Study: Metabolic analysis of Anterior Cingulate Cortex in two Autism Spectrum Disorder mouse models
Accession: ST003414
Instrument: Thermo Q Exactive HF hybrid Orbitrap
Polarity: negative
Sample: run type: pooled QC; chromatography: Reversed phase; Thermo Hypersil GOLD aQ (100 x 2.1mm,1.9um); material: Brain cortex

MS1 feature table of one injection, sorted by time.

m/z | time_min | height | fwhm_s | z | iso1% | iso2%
225.0627 | 10.17 | 1.7e5 | 4 | - | - | -
149.0100 | 10.17 | 1.6e5 | 4 | - | - | -
115.9161 | 10.17 | 1.4e5 | 4 | - | - | -
115.8988 | 10.17 | 3.0e5 | 4 | - | - | -
447.1885 | 10.17 | 1.0e5 | 4 | - | - | -
160.8993 | 10.17 | 1.2e5 | 5 | - | - | -
116.9061 | 10.17 | 9.6e4 | 5 | - | - | -
129.0926 | 10.18 | 1.0e6 | 2 | - | - | -
115.9269 | 10.18 | 1.5e5 | 2 | - | - | -
115.8995 | 10.19 | 2.7e5 | 1 | - | - | -
115.9437 | 10.19 | 3.0e5 | 3 | - | - | -
235.0401 | 10.19 | 1.5e5 | 9 | - | - | -
236.0397 | 10.20 | 1.3e5 | 2 | - | - | -
235.9123 | 10.21 | 9.0e4 | 2 | - | - | -
115.9423 | 10.23 | 1.9e5 | 2 | - | - | -
115.9161 | 10.23 | 1.3e5 | 3 | - | - | -
235.9083 | 10.23 | 1.3e5 | 10 | - | - | -
234.9108 | 10.23 | 8.8e4 | 10 | - | - | -
236.0430 | 10.24 | 1.1e5 | 7 | - | - | -
115.9161 | 10.25 | 1.6e5 | 4 | - | - | -
160.9748 | 10.25 | 1.0e5 | 8 | - | - | -
115.9424 | 10.26 | 2.4e5 | 1 | - | - | -
115.9449 | 10.28 | 2.0e5 | 1 | - | - | -
198.8649 | 10.30 | 2.9e5 | 263 | - | - | -
115.9449 | 10.30 | 1.9e5 | 1 | - | - | -
115.8997 | 10.31 | 2.4e5 | 3 | - | - | -
160.9012 | 10.31 | 9.5e4 | 3 | - | - | -
235.9123 | 10.31 | 8.6e4 | 3 | - | - | -
115.9433 | 10.32 | 3.0e5 | 6 | - | - | -
236.0385 | 10.32 | 1.3e5 | 5 | - | - | -
160.9722 | 10.32 | 1.2e5 | 5 | - | - | -
116.9515 | 10.32 | 9.8e4 | 3 | - | - | -
115.9149 | 10.33 | 1.4e5 | 2 | - | - | -
235.9882 | 10.33 | 9.2e4 | 19 | - | - | -
234.9090 | 10.34 | 8.2e4 | 2 | - | - | -
163.0770 | 10.35 | 1.8e5 | 6 | - | - | -
116.9331 | 10.35 | 9.8e4 | 7 | - | - | -
121.0300 | 10.36 | 5.5e5 | 24 | - | - | -
115.8980 | 10.36 | 3.0e5 | 4 | - | - | -
115.8996 | 10.38 | 2.2e5 | 1 | - | - | -
